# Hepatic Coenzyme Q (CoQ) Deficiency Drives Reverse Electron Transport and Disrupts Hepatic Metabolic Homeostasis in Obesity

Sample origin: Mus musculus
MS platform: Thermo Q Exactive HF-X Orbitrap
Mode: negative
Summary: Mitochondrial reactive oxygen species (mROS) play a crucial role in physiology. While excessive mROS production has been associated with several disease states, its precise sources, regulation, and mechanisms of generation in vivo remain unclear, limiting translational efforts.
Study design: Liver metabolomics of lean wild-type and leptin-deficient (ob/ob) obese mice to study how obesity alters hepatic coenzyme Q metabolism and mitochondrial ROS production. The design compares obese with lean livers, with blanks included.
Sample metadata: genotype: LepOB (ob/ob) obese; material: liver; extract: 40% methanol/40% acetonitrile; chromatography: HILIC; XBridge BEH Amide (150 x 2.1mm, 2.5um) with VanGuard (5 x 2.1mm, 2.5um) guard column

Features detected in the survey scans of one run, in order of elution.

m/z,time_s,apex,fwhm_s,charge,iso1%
156.991,617,6.3e4,173,-,-
263.013,617,2.9e4,113,-,-
424.977,620,2.3e4,11,-,-
294.765,620,2.2e4,25,-,-
338.774,620,2.1e4,41,-,-
140.925,620,2.0e4,15,-,-
257.016,620,1.8e4,30,-,-
334.778,620,1.8e4,32,-,-
120.017,621,2.6e4,62,-,-
336.776,621,2.4e4,59,-,-
121.014,621,1.5e4,29,-,-
95.980,623,1.3e5,7,-,-
289.010,623,6.2e4,7,-,-
601.009,623,4.7e4,7,-,-
256.961,623,4.1e4,53,-,-
622.991,623,3.7e4,6,-,-
278.001,623,3.1e4,12,-,-
113.025,623,2.7e4,6,-,-
175.025,623,2.0e4,7,-,-
143.916,624,1.3e5,41,-,-
178.984,624,2.7e4,32,-,-
141.047,624,2.5e4,16,-,-
300.001,624,2.0e4,6,-,-
231.135,624,1.7e4,6,-,-
134.973,625,3.1e4,192,-,-
111.009,627,3.1e4,20,-,-
392.938,627,2.5e4,92,-,-
206.950,627,2.3e4,31,-,-
349.054,634,3.0e4,9,-,-
196.903,635,1.7e4,44,-,-
82.030,636,8.7e4,13,-,-
326.074,636,7.1e4,7,2,22
99.926,636,5.6e4,14,-,-
653.155,636,4.4e4,7,1,34
387.118,639,4.3e4,11,1,15
141.048,642,2.3e4,91,-,-
228.932,648,9.2e4,138,-,-
198.991,648,1.7e4,22,-,-
434.949,649,1.5e4,93,-,-
140.987,652,2.4e4,72,-,-
204.913,654,2.1e4,141,-,-
334.896,654,1.9e4,92,-,-
328.985,655,4.0e4,181,-,-
181.917,655,2.4e4,73,-,-
134.047,657,1.1e5,25,1,6
665.215,663,1.9e4,15,1,28
158.910,667,1.5e5,53,-,-
246.981,669,1.5e5,239,1,5
100.986,669,1.4e5,148,-,-
162.960,669,1.3e5,147,-,-
176.984,669,1.1e5,197,-,-
188.940,669,1.0e5,143,-,-
286.974,669,8.5e4,178,1,7
82.030,669,8.3e4,20,-,-
142.996,669,7.8e4,108,-,-
146.966,669,7.7e4,28,-,-
144.976,669,6.1e4,132,-,-
352.946,669,4.7e4,95,-,-
294.904,669,3.8e4,90,-,-
146.909,669,1.9e4,118,-,-
101.981,669,1.8e4,45,-,-
222.915,669,1.6e4,143,-,-
161.885,669,1.6e4,22,-,-
652.172,669,1.5e4,15,-,-
270.943,670,1.3e5,135,-,-
103.957,670,1.2e5,120,-,-
310.935,670,6.7e4,97,-,-
376.907,670,3.0e4,91,-,-
368.977,670,2.5e4,100,-,-
212.835,670,1.9e4,156,-,-
214.833,670,1.8e4,66,-,-
178.843,672,1.6e4,76,-,-
176.844,673,1.9e4,87,-,-
78.959,676,7.7e4,7,-,-
742.070,676,5.2e4,10,1,23
157.873,682,1.6e4,58,-,-
78.959,685,9.4e4,8,-,-
158.911,686,1.1e5,10,-,-
426.022,687,6.1e4,18,1,9
527.970,687,3.0e4,17,-,-
603.957,687,2.1e4,14,-,-
625.939,687,1.7e4,14,-,-
154.062,692,1.4e5,36,-,-
87.045,692,6.1e4,53,-,-
270.003,693,4.5e4,116,-,-
158.911,694,9.0e4,21,-,-
251.961,694,2.6e4,115,-,-
271.999,694,1.8e4,109,-,-
206.950,694,1.7e4,8,-,-
141.048,706,1.6e4,50,-,-
136.863,708,1.4e5,11,-,-
136.863,715,1.5e5,8,-,-
103.957,723,1.0e5,103,-,-
146.966,723,7.2e4,53,-,-
87.045,723,5.3e4,98,-,-
154.062,725,1.7e5,134,1,7
114.902,726,7.8e4,54,-,-
535.085,742,2.8e4,25,-,-
141.048,751,1.7e4,21,-,-
140.987,752,1.6e4,12,-,-
